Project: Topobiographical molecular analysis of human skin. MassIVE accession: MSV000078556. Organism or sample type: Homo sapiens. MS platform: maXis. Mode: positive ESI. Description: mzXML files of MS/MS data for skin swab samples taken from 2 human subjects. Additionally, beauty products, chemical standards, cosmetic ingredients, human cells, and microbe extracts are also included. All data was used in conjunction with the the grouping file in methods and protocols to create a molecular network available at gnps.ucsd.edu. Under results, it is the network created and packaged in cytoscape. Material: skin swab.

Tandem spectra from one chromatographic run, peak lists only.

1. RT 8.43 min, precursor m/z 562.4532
# MZ|Height (%)
115.111|36
117.091|33
173.154|43
231.193|44
233.175|14
247.053|18
289.228|15
307.099|15
309.205|19
423.185|17
423.331|16
425.175|20
427.177|14
501.312|17
540.407|25
550.378|41
550.878|28
551.383|86
551.879|16
552.889|16
553.929|69
554.427|92
554.930|15
558.890|73
559.381|93
559.875|100
560.358|78
560.771|14
560.861|90

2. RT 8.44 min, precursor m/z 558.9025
# MZ|Height (%)
115.113|37
173.154|39
175.130|22
193.019|12
231.198|26
232.196|12
233.173|13
247.047|22
249.058|23
251.162|16
280.182|19
283.264|12
305.088|22
307.108|19
309.204|14
310.098|13
310.206|15
338.223|15
347.273|14
405.175|12
407.176|12
423.189|21
550.378|100
550.881|89
551.380|47
551.883|12
553.927|26
554.428|29
555.392|21

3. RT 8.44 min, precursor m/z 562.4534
# MZ|Height (%)
115.112|14
173.152|47
174.158|8
193.014|8
209.027|8
231.197|14
247.046|13
248.049|14
249.062|10
251.055|10
289.237|9
305.092|12
307.091|8
309.210|10
349.137|10
365.149|11
367.148|8
405.176|9
407.173|9
539.920|11
540.281|8
540.416|10
541.267|10
550.382|12
550.880|40
551.390|11
551.875|10
553.924|41
554.429|28
554.933|11
558.894|43
559.358|100
559.867|64
560.361|72
560.856|39

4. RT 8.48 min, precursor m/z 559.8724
# MZ|Height (%)
115.111|43
173.154|26
175.134|22
191.021|23
193.020|22
205.003|21
209.025|20
231.194|43
233.172|34
247.047|45
249.060|50
251.063|30
305.085|50
307.106|30
309.208|23
347.226|21
365.139|33
405.178|20
407.159|20
423.185|21
463.369|19
481.231|23
531.908|22
539.269|31
540.430|21
550.376|100
550.878|25
551.380|31
551.879|27
553.933|21
554.425|30
557.437|24
557.857|31
558.361|28

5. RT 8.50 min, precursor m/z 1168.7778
# MZ|Height (%)
141.978|3
174.156|3
212.034|5
233.044|4
247.047|4
249.034|4
261.054|4
264.046|4
307.083|3
309.097|3
399.151|5
405.154|3
639.388|4
1083.538|3
1083.773|100
1083.996|5
1084.113|3
1084.776|79
1085.780|22
1086.783|12
1100.775|9
1105.764|6
1118.710|6
1119.718|8
1120.714|7
1121.713|4
1166.845|3

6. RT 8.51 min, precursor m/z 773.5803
# MZ|Height (%)
99.080|11
115.077|18
115.111|15
117.090|100
173.151|52
174.127|10
174.153|13
175.133|83
176.140|18
214.151|18
231.158|15
233.174|78
234.177|13
250.210|10
289.239|11
291.216|50
292.217|13
299.240|19
309.219|17
327.771|11
332.220|10
349.257|22
350.273|10
387.778|10
405.315|11
407.300|20
422.348|9
465.344|17
523.382|13
541.390|20
553.878|10
560.384|11
585.875|10
678.155|12
715.531|15
771.444|10

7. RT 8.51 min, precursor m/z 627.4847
# MZ|Height (%)
99.081|19
115.109|28
157.122|82
159.140|21
173.154|37
175.130|42
215.163|46
233.175|36
290.734|38
291.210|22
293.205|25
322.226|23
329.252|26
407.305|34
487.322|20
553.379|58
553.879|57
554.380|42
555.884|21
586.361|20
587.366|21
602.376|19
618.962|95
619.454|100
619.965|28
622.441|22
624.949|36
625.811|23

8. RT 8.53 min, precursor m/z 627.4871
# MZ|Height (%)
99.080|10
115.074|25
117.090|26
157.121|51
173.154|9
203.162|11
206.143|11
215.162|38
233.176|18
261.705|23
273.205|13
290.723|28
309.219|9
319.744|9
349.261|10
371.239|8
487.321|9
553.385|19
553.882|15
554.382|12
588.366|9
618.960|93
619.462|100
619.960|29
620.464|13
621.436|29
621.940|12
622.437|10
625.444|23

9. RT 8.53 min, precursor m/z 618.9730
# MZ|Height (%)
115.074|50
115.114|20
117.090|22
120.099|19
157.121|100
175.134|29
215.163|60
233.174|91
234.171|23
235.159|28
262.202|34
264.181|49
270.714|21
273.205|37
275.217|21
290.723|39
291.220|41
319.744|54
322.223|31
327.760|30
348.768|31
378.287|26
389.289|28
407.309|33
429.278|20
487.324|35
540.403|19
553.382|45
553.885|46
554.383|33
554.898|19

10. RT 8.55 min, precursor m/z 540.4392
# MZ|Height (%)
115.112|41
116.115|5
117.091|22
173.153|100
174.156|10
175.132|18
185.135|8
214.155|23
231.195|38
232.196|6
233.175|35
234.178|5
241.199|12
243.176|22
251.185|7
269.719|46
270.219|17
272.197|22
272.698|6
289.237|21
291.215|10
298.741|28
299.241|12
301.218|13
327.761|14
328.264|8
330.237|6
347.279|13
349.256|6
356.780|6
357.280|5
405.320|11
429.282|5
463.362|6

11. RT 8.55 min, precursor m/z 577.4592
# MZ|Height (%)
115.075|4
115.111|23
117.091|20
173.154|26
174.156|5
175.133|7
214.157|4
231.194|15
232.193|5
233.174|8
241.201|9
243.179|11
269.718|16
272.196|5
289.235|4
298.739|11
299.242|7
301.220|5
301.723|4
327.759|13
347.274|5
405.324|5
445.318|5
539.917|9
540.917|4
542.388|4
568.933|100
569.435|73
569.936|24
570.437|6
571.410|18
571.917|16
572.418|7

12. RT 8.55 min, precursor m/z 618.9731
# MZ|Height (%)
115.074|10
117.091|19
157.122|100
158.125|9
173.153|11
175.132|17
206.138|14
215.165|33
233.174|27
235.158|23
250.200|7
251.180|11
255.152|7
262.204|12
262.709|11
264.180|16
273.205|17
290.724|18
291.224|20
293.202|14
319.743|21
322.228|8
331.246|8
377.789|7
389.287|10
406.809|9
407.302|7
487.331|7
553.376|8
553.885|12
596.936|6
617.450|16

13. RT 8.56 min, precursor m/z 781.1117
# MZ|Height (%)
115.074|20
115.112|78
117.091|100
157.123|19
159.137|18
173.154|98
175.133|42
195.152|14
231.194|19
233.175|36
255.168|15
289.238|17
291.215|19
298.740|23
299.236|24
371.246|15
429.281|21
660.461|17
679.454|27
772.080|32
772.585|28
777.596|16
778.575|18

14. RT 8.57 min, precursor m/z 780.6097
# MZ|Height (%)
115.075|19
115.111|48
117.090|52
173.153|100
174.162|14
175.131|33
231.194|38
233.173|44
291.216|20
298.743|11
347.285|13
424.333|12
427.302|23
445.318|19
447.300|12
582.404|13
679.458|14
738.490|14
772.078|23
772.577|19
773.082|13

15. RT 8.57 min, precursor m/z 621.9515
# MZ|Height (%)
115.075|45
117.089|23
157.122|94
173.152|19
175.133|30
206.140|14
215.164|14
216.169|18
233.177|38
235.158|37
262.203|18
264.182|45
273.205|18
274.206|13
290.723|23
293.203|23
309.221|13
319.743|24
348.760|17
349.263|21
351.243|16
389.294|16
424.327|18
429.279|21
553.382|21
596.890|13
599.874|13
618.960|97
619.460|100
619.964|72

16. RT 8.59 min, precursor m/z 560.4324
# MZ|Height (%)
115.077|5
115.112|41
117.091|37
159.135|5
173.119|5
173.153|100
174.154|9
175.132|50
176.134|12
203.162|5
204.155|5
231.194|38
232.192|7
233.174|42
234.175|9
261.204|4
289.235|11
291.215|47
292.216|8
349.256|35
350.256|5
407.302|9
408.308|7
425.311|7
465.340|8
466.343|4
523.387|11
550.377|8
550.877|6
553.931|7
557.438|83
557.900|6
558.440|76
558.889|23

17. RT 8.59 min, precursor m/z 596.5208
# MZ|Height (%)
98.067|17
117.092|23
119.083|16
133.086|52
161.014|18
173.154|43
175.130|33
177.120|16
185.136|18
195.219|20
207.137|16
215.171|19
221.132|24
233.172|23
235.212|16
239.015|19
251.048|16
283.184|18
285.278|16
289.241|16
291.229|17
301.217|20
311.294|16
327.201|59
328.195|17
341.340|21
342.348|20
487.341|17
571.341|20
575.488|17
579.480|99
580.486|100
581.473|34
591.113|19
593.975|19
594.430|22

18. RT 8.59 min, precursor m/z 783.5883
# MZ|Height (%)
101.096|3
115.112|10
117.091|6
173.152|18
231.197|5
233.174|3
369.256|3
772.577|4
780.594|100
781.095|95
781.597|54

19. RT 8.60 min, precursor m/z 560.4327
# MZ|Height (%)
115.076|3
115.111|36
116.116|5
117.091|35
159.137|9
173.118|4
173.153|100
174.157|10
175.133|45
203.164|5
231.158|5
231.195|25
232.189|3
233.175|50
234.176|5
261.208|5
289.235|4
291.217|29
292.220|3
349.257|15
350.263|5
407.300|9
425.313|4
465.339|8
523.384|5
541.394|4
557.437|27
558.441|13

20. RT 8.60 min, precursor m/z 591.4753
# MZ|Height (%)
115.111|34
117.091|20
173.153|33
231.195|24
232.200|22
233.050|15
233.175|20
251.060|20
290.232|17
307.104|18
347.280|19
349.779|15
568.950|20
569.432|16
579.442|21
579.896|18
580.396|31
580.906|19
582.949|37
583.452|21
584.431|20
586.441|15
587.906|47
588.403|100
588.901|96
589.393|51
589.876|28

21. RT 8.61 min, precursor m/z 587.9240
# MZ|Height (%)
173.154|71
190.995|36
191.017|51
208.020|41
211.172|39
233.170|46
249.059|36
251.185|47
280.186|37
292.086|36
313.256|37
317.182|42
333.319|39
338.223|70
376.245|46
425.301|41
483.227|41
553.379|54
560.403|36
561.391|36
568.954|37
579.395|100
579.903|61
580.399|58
582.941|36
583.446|70
584.424|59
584.914|44
584.968|88
585.433|36
585.473|59

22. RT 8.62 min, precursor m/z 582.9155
# MZ|Height (%)
115.110|5
173.152|9
185.135|4
214.157|5
233.174|4
243.172|5
272.196|6
272.696|4
301.219|6
301.716|4
359.263|3
571.412|17
571.911|17
572.417|11
579.925|67
580.428|100
580.928|36

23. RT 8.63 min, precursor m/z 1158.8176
# MZ|Height (%)
282.134|100
285.155|76
446.989|76
646.930|84
670.154|76
835.651|80
903.016|92
935.943|80
997.717|80
1119.844|68
1131.651|80
1155.706|64
1155.799|76
1156.733|72
1157.055|96
1157.222|56

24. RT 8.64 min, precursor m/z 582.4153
# MZ|Height (%)
115.111|3
173.152|13
214.155|3
231.194|3
243.175|6
272.198|3
301.215|7
571.411|15
571.914|13
572.414|6
579.925|100
580.427|100

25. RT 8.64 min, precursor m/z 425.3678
# MZ|Height (%)
116.975|91
161.135|87
199.144|87
258.234|87
360.207|100
423.277|83

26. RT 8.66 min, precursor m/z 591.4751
# MZ|Height (%)
115.112|9
173.154|28
175.132|8
189.000|13
203.162|10
231.196|13
233.171|12
247.048|18
249.067|18
251.058|14
291.097|12
291.220|8
309.104|8
347.141|8
347.278|13
367.136|8
405.319|11
423.189|8
463.229|8
569.431|13
579.395|9
579.897|13
580.403|21
580.898|8
582.945|33
583.450|19
583.965|12
587.908|28
588.378|90
588.410|67
588.884|86
589.382|100
589.878|59

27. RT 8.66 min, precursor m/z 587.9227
# MZ|Height (%)
115.110|45
117.091|21
173.152|36
189.003|26
191.018|19
209.036|18
231.193|16
233.169|25
247.047|42
249.062|39
251.055|31
289.238|25
305.086|43
307.102|33
309.099|22
347.128|19
363.131|17
365.148|21
405.315|21
423.189|28
481.221|16
523.269|19
539.269|25
569.433|26
579.296|17
579.396|100
579.903|46
580.401|34
582.946|29
584.414|32

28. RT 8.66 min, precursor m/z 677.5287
# MZ|Height (%)
117.090|6
184.077|6
200.032|5
321.256|6
326.275|6
350.251|5
357.213|5
367.313|5
593.780|5
602.429|7
613.917|6
616.397|6
620.377|5
638.570|4
674.505|4
675.489|10
677.532|100

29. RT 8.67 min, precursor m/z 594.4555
# MZ|Height (%)
115.113|10
117.088|9
173.151|11
231.197|10
232.198|5
234.178|4
249.203|4
252.083|5
290.219|4
327.209|4
347.283|7
357.307|4
405.315|5
423.323|5
428.303|4
467.849|4
515.156|4
568.941|17
569.431|16
569.938|13
582.949|14
583.454|13
583.955|7
584.454|5
590.893|11
591.390|13
591.461|72
591.887|7
591.963|100
592.463|50
592.879|4

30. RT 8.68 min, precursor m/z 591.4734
# MZ|Height (%)
115.110|20
117.090|9
173.154|31
175.130|9
209.032|8
231.194|21
233.171|9
247.047|16
249.061|15
252.058|6
252.159|8
289.236|7
290.093|10
291.223|7
307.105|8
396.269|7
463.378|6
481.227|8
539.273|10
568.941|15
569.431|11
579.403|9
579.901|16
581.407|7
582.952|30
583.452|29
583.946|13
587.913|37
588.385|89
588.883|100
589.383|100
589.797|8
589.883|61

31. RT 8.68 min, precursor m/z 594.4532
# MZ|Height (%)
115.074|4
115.112|7
116.115|4
117.090|4
173.152|12
174.157|4
175.129|5
231.196|13
261.234|5
270.217|6
272.201|4
290.244|5
309.227|5
371.295|6
423.196|4
507.389|4
568.937|12
569.434|7
571.433|5
571.913|6
582.948|14
583.452|11
583.947|11
584.454|7
590.689|5
590.889|30
591.384|15
591.464|69
591.889|22
591.965|100
592.468|41
592.892|4

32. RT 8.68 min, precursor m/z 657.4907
# MZ|Height (%)
95.087|6
101.056|3
105.067|4
107.086|4
117.091|9
121.102|8
123.119|3
153.136|3
165.160|4
175.133|6
215.160|4
221.189|4
233.171|12
263.238|10
264.241|3
265.249|4
273.213|4
291.217|5
325.274|4
337.275|52
338.276|19
339.288|72
340.293|30
341.291|3
355.284|12
357.299|21
582.407|4
601.520|100
602.521|45
603.523|13
619.528|34
620.533|24
621.543|10
637.540|9
638.542|8
639.549|5

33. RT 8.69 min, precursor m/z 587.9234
# MZ|Height (%)
115.112|46
117.090|28
173.154|72
175.132|14
189.002|14
191.021|28
231.195|32
247.045|19
249.062|42
280.185|44
305.090|22
309.101|17
347.134|14
349.252|20
365.153|25
405.176|21
423.187|20
481.226|18
568.930|27
579.401|100
579.900|68
580.398|43
580.903|14
582.951|38
584.412|20
584.904|15

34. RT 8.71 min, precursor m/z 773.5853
# MZ|Height (%)
115.111|60
116.117|13
117.091|89
159.140|15
173.153|100
174.154|13
175.133|67
176.135|12
185.135|14
189.145|11
214.152|39
231.194|60
233.175|76
241.209|15
243.177|33
269.718|45
270.218|17
272.198|13
289.236|22
291.215|22
292.220|23
298.740|17
299.241|17
301.723|15
308.245|12
309.233|12
327.758|20
347.277|19
349.261|16
350.258|16
405.318|24
407.303|13
414.429|23
424.332|15
482.368|12
561.400|12

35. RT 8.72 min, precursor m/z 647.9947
# MZ|Height (%)
115.073|41
117.092|54
157.121|100
158.123|39
175.134|37
204.158|23
215.163|86
216.167|25
233.176|37
261.705|39
262.202|41
273.204|27
274.198|22
290.721|44
293.202|23
319.745|49
320.249|22
322.223|22
331.243|32
340.673|23
341.173|23
349.265|33
351.253|23
360.237|23
377.768|24
389.277|27
407.303|30
411.269|23
415.817|38
582.405|99
582.905|75
585.404|23
617.884|23
626.414|23
630.888|43
645.728|25

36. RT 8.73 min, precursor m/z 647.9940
# MZ|Height (%)
95.087|9
99.079|14
100.081|9
101.095|24
115.074|26
117.090|57
157.121|100
159.133|11
175.134|12
204.158|11
206.140|10
215.165|19
233.175|22
240.070|9
273.203|9
290.720|26
291.226|15
295.181|11
303.166|9
309.238|11
319.740|13
328.760|9
331.245|21
348.760|15
357.774|10
407.303|12
435.828|10
505.323|9
582.404|16
582.958|10
585.394|13
599.443|10
611.928|9
616.392|9
631.499|9
644.477|11

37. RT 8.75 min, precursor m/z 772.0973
# MZ|Height (%)
115.076|9
115.111|55
117.091|40
173.154|100
174.158|14
175.133|19
231.194|63
232.202|8
233.174|24
234.177|9
241.199|10
269.720|16
270.221|12
272.192|9
272.697|9
289.237|27
291.216|16
298.738|36
299.237|11
301.216|11
327.761|23
328.262|12
330.243|9
349.254|14
356.780|22
365.777|7
371.238|7
385.800|23
405.318|11
414.824|8
452.859|9
485.345|9
582.416|9
763.561|9
769.562|7
770.022|7

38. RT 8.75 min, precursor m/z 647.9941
# MZ|Height (%)
99.081|24
115.073|30
117.090|41
157.122|81
158.124|27
175.132|23
215.163|100
233.174|62
235.163|34
261.705|44
262.203|33
273.205|53
290.724|62
291.215|51
291.728|21
309.223|19
319.746|28
320.247|39
322.224|26
331.247|26
349.256|18
377.788|26
378.285|24
444.833|33
469.302|17
523.898|22
582.400|36
582.905|19
583.427|19
644.955|35

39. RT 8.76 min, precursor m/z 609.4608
# MZ|Height (%)
115.111|11
117.090|7
123.044|4
173.153|17
175.133|3
231.194|9
233.174|7
243.177|5
269.719|8
270.218|4
291.216|4
298.742|5
301.217|6
597.955|19
598.456|32
598.959|16
599.456|4
600.432|12
600.939|7
601.433|3
601.929|3
606.468|95
606.969|100
607.472|44

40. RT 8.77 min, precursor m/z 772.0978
# MZ|Height (%)
115.112|29
117.090|30
159.136|15
173.153|100
174.157|13
175.131|18
231.196|43
232.199|11
233.174|29
234.177|9
269.719|28
270.215|6
270.720|7
272.194|10
289.237|26
290.237|7
291.219|11
298.738|19
299.239|13
301.215|10
308.243|6
327.760|28
328.262|13
347.280|11
349.258|11
356.779|7
357.282|7
359.261|7
367.274|7
371.242|9
385.801|16
405.320|9
407.297|6
414.819|8
416.316|6
487.318|7
